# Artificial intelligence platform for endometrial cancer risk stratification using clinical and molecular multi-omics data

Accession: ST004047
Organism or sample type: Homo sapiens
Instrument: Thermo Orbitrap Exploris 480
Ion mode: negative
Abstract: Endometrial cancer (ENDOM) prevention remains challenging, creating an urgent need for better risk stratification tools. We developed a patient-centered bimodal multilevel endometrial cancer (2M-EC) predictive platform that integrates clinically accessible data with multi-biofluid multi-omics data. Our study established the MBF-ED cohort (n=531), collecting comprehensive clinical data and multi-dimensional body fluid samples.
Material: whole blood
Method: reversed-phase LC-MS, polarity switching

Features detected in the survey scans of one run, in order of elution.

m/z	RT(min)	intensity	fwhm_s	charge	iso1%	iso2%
613.558	9.80	6.5e5	7	-	-	-
491.341	9.80	6.1e5	8	-	-	-
284.259	9.81	4.2e6	4	-	-	-
200.859	9.81	1.2e6	6	-	-	-
612.448	9.81	1.1e6	7	1	42	-
618.437	9.81	9.7e5	10	-	-	-
554.486	9.81	6.8e5	7	-	-	-
236.104	9.81	6.8e5	5	-	-	-
207.878	9.81	6.4e5	5	-	-	-
117.936	9.81	6.3e5	75	-	-	-
113.926	9.82	2.4e6	52	-	-	-
271.228	9.82	1.7e6	9	-	-	-
355.285	9.82	1.2e6	3	-	-	-
640.478	9.82	1.2e6	19	1	42	-
776.560	9.82	1.1e6	6	1	52	-
639.466	9.82	1.1e6	19	-	-	-
280.114	9.82	9.8e5	9	-	-	-
196.855	9.82	6.5e5	12	-	-	-
264.140	9.82	6.5e5	9	-	-	-
335.295	9.83	4.3e6	4	-	-	-
742.539	9.83	3.2e6	7	1	66	-
525.452	9.83	1.2e6	4	-	-	-
239.085	9.85	6.0e6	36	-	-	-
504.414	9.85	4.8e6	20	-	-	-
909.549	9.85	3.4e6	6	1	60	-
117.929	9.85	3.0e6	61	-	-	-
750.543	9.85	2.9e6	5	1	44	-
297.243	9.85	2.8e6	16	-	-	-
433.369	9.85	2.1e6	4	1	38	-
871.533	9.85	1.1e6	7	-	-	-
100.929	9.85	7.6e5	3	-	-	-
716.523	9.86	3.6e6	5	1	42	-
453.395	9.86	2.1e6	10	1	33	-
437.267	9.86	2.0e6	5	-	-	-
771.518	9.86	1.1e6	9	1	49	-
566.406	9.86	9.6e5	19	1	34	-
118.992	9.86	6.4e5	72	-	-	-
579.499	9.87	5.0e6	17	1	42	-
423.384	9.87	2.6e6	4	-	-	-
349.241	9.87	1.8e6	5	1	21	-
570.482	9.87	1.7e6	7	1	21	-
419.257	9.87	1.1e6	4	-	-	-
831.587	9.87	1.1e6	6	1	52	-
381.373	9.87	9.8e5	5	-	-	-
592.421	9.87	8.5e5	9	-	-	-
868.607	9.87	7.8e5	5	1	65	-
745.503	9.87	7.7e5	13	-	-	-
361.311	9.88	1.3e6	5	1	21	-
869.555	9.88	8.1e5	10	1	55	-
463.284	9.88	6.9e5	5	-	-	-
577.374	9.89	3.2e6	4	1	41	-
517.426	9.89	1.3e6	7	1	40	-
387.326	9.90	2.3e6	3	1	31	-
159.976	9.91	6.6e6	93	1	10	-
134.895	9.91	6.2e6	4	-	-	-
102.932	9.91	3.2e6	50	-	-	-
156.981	9.91	3.0e6	90	-	-	-
112.986	9.91	1.9e6	15	-	-	-
136.892	9.91	1.9e6	4	-	-	-
584.417	9.91	9.9e5	5	1	43	-
465.394	9.91	8.9e5	14	1	33	-
135.895	9.91	8.0e5	3	-	-	-
162.914	9.91	6.2e5	4	-	-	-
98.939	9.92	5.5e6	11	-	-	-
116.921	9.92	4.7e6	18	-	-	-
805.572	9.92	7.1e5	10	1	41	-
437.363	9.93	7.0e6	6	1	32	-
492.310	9.93	1.6e6	5	1	28	-
623.525	9.93	1.5e6	8	1	48	-
915.550	9.93	8.1e5	5	1	68	-
551.468	9.94	7.3e6	5	1	38	-
912.570	9.94	6.4e5	4	-	-	-
493.390	9.96	7.2e6	3	1	31	-
411.384	9.96	4.0e6	3	1	27	-
818.591	9.96	3.9e6	9	1	49	12
744.554	9.96	3.3e6	8	1	44	13
121.029	9.96	1.6e6	35	-	-	-
794.543	9.96	1.4e6	9	-	-	-
591.390	9.97	7.2e6	3	1	41	8
102.932	9.97	2.7e6	3	-	-	-
479.411	9.97	1.9e6	11	1	35	-
541.447	9.97	1.8e6	4	1	38	-
377.283	9.97	1.1e6	7	1	26	-
561.380	9.97	7.8e5	3	-	-	-
323.295	9.97	6.8e5	6	-	-	-
397.332	9.98	6.5e5	5	-	-	-
605.406	9.99	5.5e6	3	1	40	9
89.024	9.99	3.2e6	7	-	-	-
795.548	10.00	1.4e6	11	1	58	-
776.559	10.00	1.2e6	5	1	50	25
337.275	10.00	9.8e5	5	-	-	-
709.481	10.00	7.5e5	7	1	54	-
569.478	10.01	4.2e6	3	1	32	-
425.400	10.01	1.6e6	5	1	24	-
425.363	10.01	1.2e6	4	1	25	-
734.509	10.01	1.1e6	5	-	-	-
532.445	10.02	2.0e6	18	-	-	-
839.518	10.02	1.3e6	4	1	46	-
381.374	10.02	1.3e6	5	1	33	-
620.453	10.03	6.3e6	4	1	37	8
505.426	10.03	3.9e6	15	1	37	-
278.225	10.03	1.3e6	9	-	-	-
277.148	10.03	8.6e5	7	-	-	-
657.382	10.03	8.0e5	4	1	66	-
607.385	10.03	7.3e5	4	1	51	-
277.217	10.03	7.0e5	12	-	-	-
758.497	10.03	6.2e5	7	-	-	-
865.534	10.04	1.8e6	11	1	75	-
770.570	10.05	1.9e6	13	1	53	-
567.463	10.07	6.0e6	5	1	35	-
844.606	10.07	2.4e6	12	1	49	-
626.547	10.07	1.8e6	6	1	48	11
820.558	10.07	9.7e5	15	-	-	-
774.535	10.07	7.6e5	15	-	-	-
375.327	10.07	7.5e5	4	-	-	-
891.549	10.08	2.8e6	6	1	58	-
581.514	10.08	1.2e6	9	1	37	-
89.024	10.12	2.7e6	5	-	-	-
911.565	10.13	1.2e6	9	1	65	30
531.442	10.14	5.1e6	18	-	-	-
102.932	10.14	2.3e6	4	-	-	-
773.533	10.14	1.5e6	15	-	-	-
278.156	10.14	9.6e5	7	2	29	-
363.327	10.15	2.7e6	3	1	29	-
873.596	10.15	1.7e6	11	1	51	14
855.585	10.15	6.6e5	6	1	45	-
98.939	10.17	4.2e6	7	-	-	-
116.921	10.17	4.2e6	4	-	-	-
113.926	10.17	2.1e6	9	-	-	-
389.342	10.18	2.1e6	7	1	31	-
381.373	10.18	1.4e6	6	-	-	-
747.495	10.18	9.7e5	11	1	57	-
381.337	10.18	8.3e5	5	1	16	-
636.428	10.18	6.4e5	5	-	-	-
439.379	10.19	4.2e6	4	1	30	6
495.315	10.19	2.6e6	5	1	34	-
505.335	10.19	1.9e6	5	1	24	-
815.518	10.19	1.9e6	10	-	-	-
98.395	10.19	1.6e6	5	-	-	-
525.452	10.19	9.4e5	7	1	34	-
762.506	10.19	7.7e5	5	1	52	-
521.421	10.22	1.7e6	5	1	37	-
325.311	10.22	7.1e5	4	-	-	-
529.426	10.23	4.6e6	4	1	38	-
840.528	10.23	1.2e6	7	-	-	-
445.368	10.23	1.2e6	4	1	28	-
98.395	10.24	2.1e6	5	-	-	-
791.542	10.24	1.1e6	7	1	33	-
622.468	10.24	1.1e6	12	1	39	-
98.507	10.24	1.1e6	8	-	-	-
750.507	10.25	7.9e5	11	-	-	-
509.330	10.26	4.4e6	5	1	37	6
595.494	10.26	3.1e6	5	1	46	-
351.327	10.26	1.8e6	6	1	24	-
99.926	10.28	5.2e6	7	-	-	-
98.939	10.28	4.4e6	12	-	-	-
569.479	10.28	3.7e6	3	1	43	-
96.960	10.28	2.9e6	6	-	-	-
113.926	10.28	2.1e6	5	-	-	-
764.522	10.29	2.8e6	6	1	48	-
814.515	10.29	1.4e6	5	-	-	-
395.389	10.29	7.5e5	5	1	25	-
580.503	10.29	6.1e5	7	-	-	-
838.560	10.30	3.4e6	5	1	58	-
116.921	10.31	4.5e6	13	-	-	-
711.498	10.31	7.8e5	9	1	47	-
479.320	10.31	6.2e5	5	-	-	-
99.926	10.32	5.3e6	3	-	-	-
700.528	10.32	1.2e6	5	1	44	-
738.508	10.32	1.0e6	3	1	51	-
685.482	10.32	9.8e5	7	1	41	-
113.926	10.33	2.0e6	6	-	-	-
425.363	10.33	8.0e5	6	1	27	-
817.534	10.34	4.9e6	4	1	50	17
791.515	10.34	2.0e6	3	1	53	15
814.560	10.34	1.2e6	5	1	76	13
788.546	10.34	1.0e6	18	-	-	-
740.523	10.34	9.4e5	4	1	52	-
762.507	10.35	5.4e6	4	1	48	-
893.565	10.35	1.8e6	6	1	71	-
533.457	10.36	2.4e6	15	1	40	-
377.342	10.36	1.4e6	4	1	20	-
325.311	10.38	1.2e6	4	1	32	-
391.358	10.38	1.0e6	4	1	30	-
507.442	10.38	6.4e5	12	-	-	-
598.516	10.39	5.2e6	5	1	40	11
423.421	10.39	6.3e5	6	1	29	-
864.575	10.40	7.1e6	11	1	58	-
89.024	10.40	2.7e6	7	-	-	-
199.170	10.40	8.7e5	54	1	17	-
96.396	10.40	8.5e5	11	-	-	-
850.559	10.40	8.2e5	11	1	63	-
99.926	10.41	5.3e6	11	1	12	-
790.539	10.41	4.4e6	10	1	46	-
840.530	10.41	1.9e6	11	-	-	-
746.514	10.41	8.7e5	6	-	-	-
964.536	10.41	6.1e5	11	-	-	-
569.478	10.44	8.1e5	4	1	47	-
493.335	10.44	7.2e5	5	1	31	-
861.549	10.45	3.1e6	13	1	50	16
836.539	10.45	2.9e6	26	1	49	-
685.528	10.49	2.3e6	6	1	42	12
762.540	10.50	6.7e6	6	1	45	-
116.921	10.50	4.7e6	7	-	-	-
113.926	10.50	2.1e6	12	-	-	-
759.565	10.50	1.5e6	7	1	48	18
736.524	10.50	1.5e6	6	1	48	-
102.932	10.51	2.6e6	12	-	-	-
723.496	10.51	1.0e6	10	1	48	19
887.564	10.52	2.7e6	7	1	48	17
764.520	10.52	1.5e6	5	1	53	-
100.936	10.52	1.1e6	17	1	10	-
100.938	10.52	6.8e5	7	-	-	-
100.926	10.52	6.4e5	21	-	-	-
96.960	10.53	2.6e6	3	-	-	-
365.342	10.54	6.1e6	4	1	29	-
738.507	10.54	2.6e6	4	1	45	-
772.528	10.54	2.1e6	5	-	-	-
773.532	10.54	1.7e6	6	-	-	-
99.926	10.55	5.2e6	5	-	-	-
866.590	10.55	3.8e6	14	1	44	13
746.513	10.55	3.6e6	5	-	-	-
747.518	10.55	3.3e6	7	1	40	10
792.554	10.55	2.0e6	14	1	48	-
391.358	10.56	1.9e6	9	1	30	-
561.489	10.59	3.3e6	11	-	-	-
121.029	10.59	1.6e6	13	-	-	-
395.389	10.61	2.4e6	7	1	33	-
236.105	10.61	6.4e5	10	-	-	-
112.986	10.62	1.7e6	25	-	-	-
93.729	10.62	1.2e6	11	-	-	-
96.960	10.63	2.9e6	9	-	-	-
102.932	10.63	2.4e6	7	-	-	-
121.029	10.63	1.9e6	14	1	11	-
241.217	10.63	7.9e5	54	-	-	-
116.921	10.64	4.5e6	11	-	-	-
113.926	10.64	2.1e6	11	-	-	-
562.492	10.64	1.2e6	11	1	29	-
117.919	10.64	1.1e6	11	-	-	-
383.353	10.64	9.3e5	6	1	30	-
816.531	10.65	3.2e6	11	-	-	-
115.076	10.67	5.8e6	7	1	9	-
940.536	10.67	1.0e6	12	1	52	-
93.398	10.67	8.0e5	11	-	-	-
786.529	10.69	1.2e6	8	1	54	-
134.895	10.71	5.7e6	7	-	-	-
204.940	10.71	1.9e6	57	-	-	-
136.892	10.71	1.9e6	7	-	-	-
201.941	10.71	1.3e6	76	-	-	-
760.513	10.71	7.4e5	8	1	46	-
203.941	10.71	7.1e5	54	-	-	-
135.895	10.71	6.2e5	6	-	-	-
161.914	10.72	3.3e6	8	-	-	-
202.940	10.72	1.3e6	57	-	-	-
198.942	10.72	1.2e6	19	-	-	-
740.523	10.72	1.0e6	7	1	48	-
881.517	10.72	7.9e5	7	1	60	-
200.859	10.72	7.4e5	8	-	-	-
826.560	10.74	4.7e6	11	1	57	17
95.976	10.74	8.0e5	6	-	-	-
852.574	10.75	1.0e6	9	1	58	25
449.131	10.75	8.2e5	3	-	-	-
230.062	10.76	6.8e6	3	2	19	-
239.085	10.76	4.5e6	3	2	26	-
215.012	10.76	1.9e6	3	3	33	-
225.070	10.76	1.9e6	3	2	19	-
266.018	10.76	1.9e6	4	2	24	-
246.075	10.76	1.8e6	3	2	16	-
225.059	10.76	1.5e6	3	2	19	-
259.010	10.76	1.4e6	4	-	-	-
279.614	10.76	1.2e6	3	2	33	-
369.005	10.76	9.3e5	3	-	-	-
379.050	10.76	8.8e5	3	-	-	-
239.075	10.76	7.7e5	4	-	-	-
245.067	10.76	7.2e5	3	-	-	-
469.544	10.76	6.6e5	3	-	-	-
232.059	10.76	6.1e5	3	-	-	-
280.622	10.76	6.1e5	4	-	-	-
146.966	10.77	6.9e6	12	-	-	-
347.003	10.77	4.9e6	4	-	-	-
172.998	10.77	2.1e6	3	-	-	-
348.997	10.77	1.7e6	5	1	21	20
145.038	10.77	1.4e6	5	-	-	-
164.011	10.77	1.4e6	4	-	-	-
254.623	10.77	9.1e5	4	-	-	-
505.068	10.77	8.7e5	3	2	54	-
489.055	10.77	7.2e5	4	-	-	-
173.496	10.77	6.4e5	4	-	-	-
344.006	10.79	3.2e6	5	1	10	-
191.020	10.79	2.7e6	7	1	6	-
248.080	10.79	2.6e6	4	2	28	-
402.995	10.79	2.5e6	4	-	-	-
377.033	10.79	2.0e6	3	2	28	-
579.027	10.79	2.0e6	4	1	17	-
369.983	10.79	1.2e6	11	-	-	-
341.999	10.79	1.0e6	8	-	-	-
247.093	10.79	1.0e6	4	-	-	-
342.998	10.79	8.9e5	4	-	-	-
171.499	10.79	8.5e5	4	-	-	-
273.073	10.79	7.2e5	3	-	-	-
123.043	10.79	6.3e5	5	-	-	-
313.065	10.80	4.5e6	7	1	11	-
426.022	10.80	4.3e6	6	1	13	-
505.988	10.80	3.6e6	7	1	14	-
365.988	10.80	1.1e6	9	-	-	-
329.030	10.80	1.1e6	5	-	-	-
593.478	10.81	3.3e6	5	1	37	-
595.494	10.81	2.7e6	5	1	36	-
335.047	10.81	2.2e6	7	1	12	-
537.416	10.81	1.8e6	4	1	38	-
78.959	10.81	1.7e6	9	-	-	-
575.468	10.81	1.6e6	5	1	33	-
591.463	10.81	1.5e6	5	1	40	-
297.243	10.81	1.5e6	7	-	-	-
467.374	10.81	1.0e6	5	1	39	-
549.952	10.81	9.8e5	6	-	-	-
568.362	10.81	9.2e5	4	1	23	-
271.228	10.81	8.6e5	7	-	-	-
493.390	10.81	8.4e5	4	-	-	-
521.421	10.81	7.3e5	6	1	36	-
1113.168	10.81	7.3e5	3	-	-	-
549.452	10.81	6.5e5	5	-	-	-
256.236	10.82	5.1e6	4	1	9	-
508.341	10.82	3.3e6	5	1	27	-
582.377	10.82	3.2e6	5	1	33	-
303.233	10.82	2.7e6	4	1	24	-
253.217	10.82	2.7e6	4	1	15	-
277.217	10.82	2.6e6	4	1	16	-
527.970	10.82	1.9e6	7	1	12	-
445.332	10.82	1.8e6	3	1	32	-
580.362	10.82	1.6e6	5	-	-	-
573.452	10.82	1.5e6	5	1	36	-
539.432	10.82	1.5e6	5	1	32	-
540.331	10.82	1.5e6	3	1	28	-
327.233	10.82	1.4e6	4	1	25	-
506.325	10.82	1.4e6	5	-	-	-
357.029	10.82	1.4e6	7	-	-	-
363.252	10.82	1.3e6	5	-	-	-
447.348	10.82	1.2e6	3	1	32	-
465.359	10.82	1.1e6	4	1	27	-
519.405	10.82	1.1e6	5	1	34	-
517.390	10.82	1.0e6	5	1	42	-
449.364	10.82	9.7e5	4	-	-	-
463.343	10.82	9.7e5	3	-	-	-
361.236	10.82	9.2e5	5	-	-	-
491.374	10.82	8.6e5	3	-	-	-
433.236	10.82	8.1e5	9	1	24	-
816.576	10.82	7.7e5	5	1	40	-
307.264	10.82	7.6e5	3	-	-	-
501.395	10.82	7.2e5	4	-	-	-
337.236	10.82	7.2e5	6	-	-	-
309.280	10.82	7.1e5	5	-	-	-
535.400	10.82	7.0e5	4	-	-	-
305.249	10.82	7.0e5	3	-	-	-
500.278	10.82	6.8e5	6	-	-	-
473.364	10.82	6.5e5	5	-	-	-
489.358	10.82	6.3e5	5	-	-	-
425.363	10.82	6.2e5	3	-	-	-
186.929	10.82	6.1e5	4	-	-	-
349.236	10.82	6.1e5	3	-	-	-
200.945	10.83	1.2e6	8	-	-	-
417.017	10.83	8.1e5	5	-	-	-
127.001	10.84	5.5e6	16	-	-	-
291.007	10.84	1.1e6	13	-	-	-
332.996	10.84	7.0e5	8	-	-	-
282.948	10.84	6.9e5	7	-	-	-
295.228	10.85	2.1e6	6	-	-	-
578.346	10.85	2.0e6	5	1	28	-
504.310	10.85	1.8e6	5	1	28	-
311.223	10.85	1.0e6	7	-	-	-
293.212	10.85	9.3e5	7	-	-	-
309.207	10.85	7.7e5	6	-	-	-
269.212	10.85	6.3e5	8	-	-	-
373.011	10.86	9.2e5	19	-	-	-
129.976	10.86	7.4e5	15	-	-	-
87.045	10.86	6.1e5	29	-	-	-
313.238	10.87	7.3e5	7	-	-	-
89.024	10.88	4.0e6	34	-	-	-
285.989	10.88	3.9e6	3	-	-	-
369.174	10.88	2.5e6	3	-	-	-
367.158	10.88	2.0e6	3	-	-	-
101.061	10.88	1.9e6	29	-	-	-
342.000	10.88	1.9e6	3	-	-	-
448.307	10.88	1.5e6	3	-	-	-
300.005	10.88	1.4e6	3	-	-	-
340.000	10.88	1.4e6	3	-	-	-
158.939	10.88	9.4e5	9	-	-	-
132.030	10.88	8.6e5	3	-	-	-
242.000	10.88	7.2e5	3	-	-	-
263.628	10.88	6.2e5	2	-	-	-
96.970	10.89	2.1e6	7	-	-	-
335.035	10.91	8.7e5	4	-	-	-
313.053	10.92	1.6e6	3	1	17	10
347.002	10.94	2.2e6	12	-	-	-
368.985	10.94	1.1e6	9	-	-	-
329.030	10.95	1.3e6	6	1	12	-
351.013	10.95	7.7e5	7	-	-	-
164.012	10.96	1.0e6	7	-	-	-
283.028	10.97	2.7e6	23	1	17	14
187.010	10.97	1.4e6	9	1	11	15
